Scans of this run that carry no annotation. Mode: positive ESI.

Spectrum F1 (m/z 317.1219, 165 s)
317.1190 <100>
299.1033 <14>
141.0551 <12>
258.2072 <11>
193.0502 <8>
221.0452 <8>
109.0654 <8>
282.1037 <7>
285.1447 <7>
99.0447 <7>
95.0499 <7>
100.0763 <7>
253.1191 <6>
98.0607 <6>
179.0704 <6>
211.0606 <6>
101.0604 <6>
113.0603 <6>
83.0497 <6>
193.0865 <6>
133.0656 <6>
105.0706 <6>

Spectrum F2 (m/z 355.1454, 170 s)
355.1434 <100>
323.1610 <78>
263.1393 <61>
337.1372 <57>
337.0953 <41>
231.0657 <39>
291.0888 <36>
259.0612 <35>
319.0844 <34>
277.0734 <33>
245.0812 <31>
217.0866 <30>
277.1117 <30>
203.0711 <30>
323.1245 <29>
101.0602 <29>
189.0913 <29>
273.1132 <29>
217.0500 <28>
320.1152 <27>
205.0500 <27>
185.0960 <26>

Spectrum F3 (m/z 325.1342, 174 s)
325.1377 <100>
307.1273 <44>
293.1147 <36>
140.0710 <29>
247.0591 <27>
307.0797 <25>
219.0636 <21>
308.1123 <19>
182.1016 <19>
233.0459 <19>
229.0144 <19>
177.0558 <19>
243.1042 <18>
275.1049 <18>
131.0863 <18>
201.0922 <18>
205.0513 <18>
161.0606 <18>
289.1133 <18>
187.0764 <17>
261.0777 <17>
290.1044 <17>

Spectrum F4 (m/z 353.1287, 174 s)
353.1281 <100>
335.1201 <51>
321.1452 <41>
335.1583 <35>
317.1043 <32>
289.1114 <28>
335.0786 <28>
275.0963 <26>
303.1351 <25>
321.1064 <25>
164.0710 <24>
303.0981 <24>
152.0713 <23>
275.0569 <21>
201.0918 <20>
229.0867 <20>
111.0447 <19>
293.0677 <19>
166.0873 <18>
289.0740 <18>
175.1130 <17>
261.1197 <16>

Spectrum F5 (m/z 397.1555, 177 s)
397.1569 <100>
379.1454 <64>
379.1065 <61>
315.1243 <57>
365.1337 <54>
231.1025 <48>
365.1748 <46>
231.0655 <45>
361.1328 <44>
301.0705 <44>
347.1202 <43>
361.0936 <43>
362.1297 <42>
333.1399 <41>
319.1281 <41>
380.1386 <40>
135.0810 <40>
315.0880 <40>
111.0444 <39>
147.0807 <38>
365.0922 <38>
229.0863 <38>

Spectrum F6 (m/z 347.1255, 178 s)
347.1298 <100>
315.1355 <10>
329.1467 <10>
329.1125 <10>
312.1166 <9>
177.0670 <9>
294.1055 <7>
111.0449 <6>
109.0652 <6>
329.0691 <5>
283.1087 <5>
147.0816 <5>
315.1002 <5>
125.0608 <5>
137.0602 <5>
83.0499 <5>
95.0501 <5>
141.0551 <4>
135.0816 <4>
165.0552 <4>
161.0610 <4>
301.1168 <4>

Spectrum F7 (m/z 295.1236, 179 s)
295.1264 <100>
250.1074 <59>
81.0342 <59>
277.1160 <51>
231.1001 <46>
189.0903 <42>
127.0390 <42>
277.0754 <42>
99.0446 <40>
235.0593 <39>
217.0494 <36>
141.0548 <34>
277.0390 <34>
109.0289 <34>
263.1040 <33>
159.0655 <33>
175.0751 <31>
189.0537 <30>
231.0635 <29>
259.0983 <28>
249.0752 <28>
217.0865 <27>

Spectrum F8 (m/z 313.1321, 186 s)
149.0599 <100>
296.1288 <82>
148.0760 <77>
235.0602 <66>
182.0816 <65>
295.1242 <52>
249.1122 <51>
133.1013 <49>
189.0911 <47>
93.0706 <47>
235.0963 <47>
217.0862 <45>
231.1018 <44>
193.0493 <43>
277.1083 <42>
207.0647 <41>
175.0754 <40>
207.1008 <37>
161.0600 <37>
203.1062 <34>
249.0749 <34>
263.0557 <34>

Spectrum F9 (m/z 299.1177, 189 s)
221.0804 <100>
156.0657 <81>
161.0600 <66>
175.0757 <65>
193.0865 <64>
207.0647 <64>
203.0706 <60>
179.0704 <57>
235.0961 <55>
281.1030 <55>
249.0740 <48>
189.0911 <46>
147.0807 <44>
263.0913 <43>
177.0911 <43>
207.1017 <41>
151.0757 <41>
221.0467 <40>
263.1280 <40>
203.1070 <39>
165.0910 <39>
161.0963 <38>

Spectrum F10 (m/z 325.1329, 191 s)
325.1292 <100>
307.1224 <53>
293.1131 <49>
201.0909 <42>
261.1131 <41>
289.1084 <39>
247.0598 <36>
219.0643 <35>
247.0985 <35>
173.0962 <34>
205.0488 <34>
243.1006 <29>
307.0808 <29>
159.0807 <28>
279.1218 <28>
229.0855 <27>
215.1061 <27>
191.0700 <27>
201.0552 <27>
219.0991 <26>
265.0688 <25>
233.1147 <25>

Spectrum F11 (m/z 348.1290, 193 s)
312.1087 <100>
313.1290 <82>
186.0765 <74>
295.1178 <72>
253.0707 <67>
281.0663 <64>
313.0925 <62>
169.0861 <61>
281.1025 <59>
235.0958 <55>
267.1230 <52>
207.0652 <51>
297.0849 <50>
235.0606 <49>
127.0392 <48>
267.0869 <47>
221.0445 <46>
225.0753 <44>
193.0499 <43>
109.0654 <42>
285.0975 <42>
239.0924 <42>

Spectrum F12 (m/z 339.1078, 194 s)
339.1060 <100>
307.1346 <64>
321.1373 <56>
261.0767 <51>
275.1261 <48>
233.0802 <46>
303.1247 <44>
275.0930 <42>
279.0886 <41>
201.0913 <41>
215.1063 <41>
215.0706 <40>
219.0631 <39>
321.0987 <38>
243.1014 <38>
247.0944 <37>
247.0588 <36>
187.0752 <36>
173.0964 <35>
191.0701 <34>
261.1096 <34>
303.0882 <33>

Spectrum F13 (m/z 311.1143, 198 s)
311.1110 <100>
233.0807 <98>
191.0703 <60>
293.1023 <58>
219.0647 <57>
205.0861 <56>
247.0966 <54>
163.0757 <52>
293.1399 <52>
261.0769 <50>
233.1161 <49>
215.1073 <48>
247.1333 <47>
233.0453 <43>
279.0893 <43>
173.0964 <43>
177.0911 <42>
275.1286 <42>
187.0759 <42>
251.0891 <41>
191.1069 <40>
265.1064 <39>

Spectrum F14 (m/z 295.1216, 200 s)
263.1024 <100>
295.1184 <96>
189.0910 <77>
217.0847 <74>
277.1092 <64>
117.0551 <63>
231.1008 <62>
175.0756 <59>
235.0596 <56>
249.1115 <53>
217.0481 <49>
161.0959 <47>
147.0807 <46>
235.0943 <45>
249.1483 <45>
203.0691 <44>
203.1067 <42>
277.1453 <40>
161.0599 <40>
231.1380 <39>
189.0536 <37>
173.0961 <34>

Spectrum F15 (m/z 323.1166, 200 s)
323.1138 <100>
305.1072 <56>
245.0795 <53>
291.0944 <48>
263.0942 <42>
291.1341 <40>
245.0444 <40>
217.0847 <38>
277.1088 <38>
203.0697 <36>
231.1013 <33>
305.1429 <32>
259.1325 <30>
199.1117 <29>
287.1298 <29>
175.0754 <28>
189.0904 <27>
259.0946 <27>
203.1070 <27>
231.0638 <27>
273.0404 <26>
245.1148 <26>

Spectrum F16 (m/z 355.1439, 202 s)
231.1016 <100>
259.0959 <94>
277.1094 <92>
208.1703 <78>
217.0852 <78>
337.1309 <77>
189.0911 <77>
291.1245 <76>
217.0500 <76>
277.0701 <74>
305.1046 <74>
245.0804 <70>
231.0650 <68>
245.0455 <67>
175.0751 <61>
245.1178 <60>
319.1187 <59>
95.0497 <59>
189.0544 <59>
263.0908 <56>
99.0443 <55>
323.1148 <54>

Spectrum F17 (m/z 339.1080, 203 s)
339.1062 <100>
321.1360 <70>
215.1068 <61>
275.1289 <59>
303.1242 <56>
261.0747 <56>
173.0962 <53>
307.0832 <51>
279.0874 <49>
215.0707 <49>
243.1019 <48>
247.0587 <48>
219.0658 <48>
233.1164 <45>
261.1106 <44>
201.0544 <43>
307.1252 <42>
233.0797 <42>
191.0699 <42>
201.0915 <40>
243.0654 <38>
321.0987 <36>

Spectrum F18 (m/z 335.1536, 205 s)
335.1541 <100>
317.1428 <49>
303.1339 <36>
317.0665 <32>
317.1055 <29>
229.0848 <27>
257.0794 <27>
257.0427 <27>
271.1343 <26>
257.1306 <26>
275.0988 <24>
215.1059 <22>
299.2341 <21>
275.1302 <21>
303.0926 <20>
187.0745 <20>
201.0898 <19>
229.1205 <19>
285.1232 <19>
299.1287 <19>
289.1456 <18>
211.1124 <18>

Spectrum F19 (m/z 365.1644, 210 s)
365.1617 <100>
347.1527 <58>
182.0814 <57>
287.0933 <54>
333.1444 <50>
319.1239 <47>
333.1050 <46>
347.1113 <43>
152.0710 <40>
301.1448 <39>
329.1393 <39>
305.1063 <38>
173.0959 <37>
259.0952 <37>
108.0449 <36>
287.0562 <35>
287.1290 <33>
301.1115 <32>
150.0549 <31>
213.0916 <30>
245.0780 <30>
227.1077 <30>

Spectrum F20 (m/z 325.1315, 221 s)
247.0968 <100>
325.1277 <92>
233.0809 <78>
205.0859 <76>
205.1221 <68>
107.0860 <65>
149.0962 <64>
265.1061 <64>
187.0755 <63>
159.1171 <62>
219.1013 <61>
187.1120 <60>
293.1036 <59>
275.0921 <55>
247.0608 <53>
233.1156 <52>
219.0657 <52>
177.0914 <51>
173.0966 <51>
233.0451 <49>
201.0912 <49>
229.1223 <49>

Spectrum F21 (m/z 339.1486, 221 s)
339.1455 <100>
219.0655 <83>
247.0597 <81>
261.0766 <79>
261.1131 <76>
321.1352 <65>
247.0962 <65>
233.0811 <63>
173.0963 <62>
275.1286 <61>
201.0911 <61>
233.1172 <59>
289.1082 <58>
215.1066 <56>
243.1021 <56>
307.0828 <55>
201.0550 <53>
279.0876 <53>
219.1007 <53>
229.0494 <49>
159.0807 <48>
187.0755 <47>

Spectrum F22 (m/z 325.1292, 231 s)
233.0805 <100>
247.0970 <95>
187.0755 <80>
325.1269 <74>
205.0860 <73>
219.1014 <64>
265.1081 <61>
293.1030 <61>
247.1336 <59>
215.0704 <56>
159.0807 <56>
275.0921 <55>
247.0603 <53>
177.0913 <52>
307.1548 <51>
233.0450 <50>
229.1225 <50>
233.1164 <48>
219.0660 <48>
191.0700 <47>
173.0963 <44>
307.1181 <44>

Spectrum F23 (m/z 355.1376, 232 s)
296.0950 <100>
217.0858 <96>
355.1370 <83>
224.0378 <76>
337.1263 <76>
245.0812 <72>
277.1085 <69>
203.0707 <67>
231.1013 <64>
263.0894 <62>
249.1120 <58>
263.0548 <58>
175.0754 <57>
189.0913 <53>
259.0979 <51>
231.0649 <51>
235.0962 <51>
291.0886 <50>
203.1065 <48>
305.1033 <47>
245.1174 <47>
323.1165 <47>

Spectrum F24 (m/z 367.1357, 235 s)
367.1378 <100>
289.1078 <64>
229.0863 <56>
275.0926 <50>
215.1061 <48>
289.1436 <48>
229.1223 <47>
349.1656 <45>
247.0965 <44>
257.0806 <44>
243.1386 <44>
317.1402 <43>
215.0702 <41>
271.1333 <41>
317.1031 <40>
335.1139 <38>
201.0919 <38>
173.0964 <37>
159.0809 <36>
261.1132 <36>
271.0987 <35>
289.0721 <35>

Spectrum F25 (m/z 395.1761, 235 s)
395.1717 <100>
317.1024 <56>
257.1182 <51>
257.0810 <51>
317.1393 <51>
377.1586 <48>
299.1282 <48>
285.0763 <47>
345.1342 <47>
215.1067 <46>
285.1131 <46>
243.0655 <46>
331.1614 <44>
271.1343 <43>
243.1015 <41>
229.0866 <40>
363.1492 <40>
137.0598 <39>
107.0863 <39>
215.0708 <38>
335.1134 <37>
109.0649 <37>

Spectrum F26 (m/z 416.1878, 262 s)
127.0394 <100>
289.1078 <81>
197.0446 <74>
349.1289 <72>
367.1400 <68>
321.1340 <67>
261.1126 <67>
247.0970 <61>
307.1185 <59>
317.1027 <57>
169.0497 <56>
335.1134 <50>
307.0817 <47>
349.1656 <45>
275.0922 <43>
257.0814 <42>
303.1235 <42>
229.0874 <42>
303.1597 <39>
243.1024 <37>
275.0604 <36>
155.0342 <35>

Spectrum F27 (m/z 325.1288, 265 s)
233.0806 <100>
233.1169 <92>
247.1332 <88>
205.0862 <75>
293.1389 <71>
215.1070 <67>
205.1227 <65>
187.1120 <61>
173.0600 <58>
275.1282 <58>
173.0965 <56>
159.1170 <55>
265.1081 <55>
191.0702 <54>
177.0913 <53>
265.1440 <53>
219.1017 <49>
233.0453 <48>
247.0961 <47>
229.1224 <46>
261.1134 <45>
159.0807 <45>

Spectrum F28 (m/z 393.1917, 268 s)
315.1593 <100>
361.1675 <100>
255.1388 <80>
227.1067 <73>
241.1226 <70>
135.0804 <67>
107.0859 <67>
213.0912 <65>
361.1260 <64>
161.0965 <64>
283.1330 <61>
301.1440 <60>
133.1015 <58>
375.1770 <57>
273.1128 <57>
255.1014 <56>
333.1342 <56>
297.1490 <54>
343.1541 <54>
269.1181 <53>
301.0716 <53>
185.0968 <52>

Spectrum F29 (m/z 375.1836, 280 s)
375.1785 <100>
297.1494 <31>
357.2068 <29>
343.1585 <27>
109.0653 <24>
107.0861 <22>
119.0860 <22>
93.0706 <22>
315.1241 <20>
133.1017 <20>
105.0706 <20>
161.0965 <19>
191.0708 <19>
357.1678 <19>
227.1075 <19>
137.0601 <19>
315.1612 <19>
145.1014 <18>
95.0862 <18>
187.1127 <18>
99.0447 <18>
135.0809 <18>

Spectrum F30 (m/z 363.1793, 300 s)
363.1785 <100>
313.1803 <35>
285.1846 <32>
345.2069 <32>
331.1540 <31>
271.1332 <31>
123.1174 <29>
285.1493 <27>
313.1436 <27>
225.1285 <26>
243.1388 <25>
95.0861 <25>
303.1602 <24>
229.1223 <24>
107.0858 <23>
119.0861 <23>
345.1693 <22>
159.1173 <22>
211.1122 <22>
331.1904 <22>
161.0968 <21>
145.1017 <21>

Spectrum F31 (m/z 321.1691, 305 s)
321.1683 <100>
261.1121 <67>
229.1221 <55>
261.1494 <52>
201.1278 <47>
289.1440 <46>
187.1120 <42>
173.0966 <39>
229.0867 <35>
201.0911 <35>
247.1342 <34>
171.1171 <34>
133.1018 <34>
243.1383 <32>
145.1017 <32>
289.1081 <32>
173.1328 <30>
107.0862 <29>
157.1015 <27>
215.0343 <27>
81.0707 <27>
159.1169 <27>

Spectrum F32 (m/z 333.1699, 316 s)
333.1681 <100>
301.1441 <46>
315.1957 <45>
273.1492 <41>
241.1222 <35>
227.1068 <29>
213.1270 <28>
95.0862 <27>
171.1180 <27>
135.1170 <27>
136.1210 <26>
119.0856 <26>
259.1336 <24>
227.1437 <24>
107.0861 <23>
185.1331 <23>
255.1388 <22>
269.1178 <22>
199.1125 <22>
133.1013 <22>
185.0967 <21>
93.0705 <21>

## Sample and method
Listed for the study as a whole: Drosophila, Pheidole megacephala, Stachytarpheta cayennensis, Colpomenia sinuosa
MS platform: Q Exactive
Method: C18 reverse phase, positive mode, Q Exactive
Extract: methanol (100%)
Material: seawater dissolved organic matter
Latitude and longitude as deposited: 21.64 N, 158.06 W
Title: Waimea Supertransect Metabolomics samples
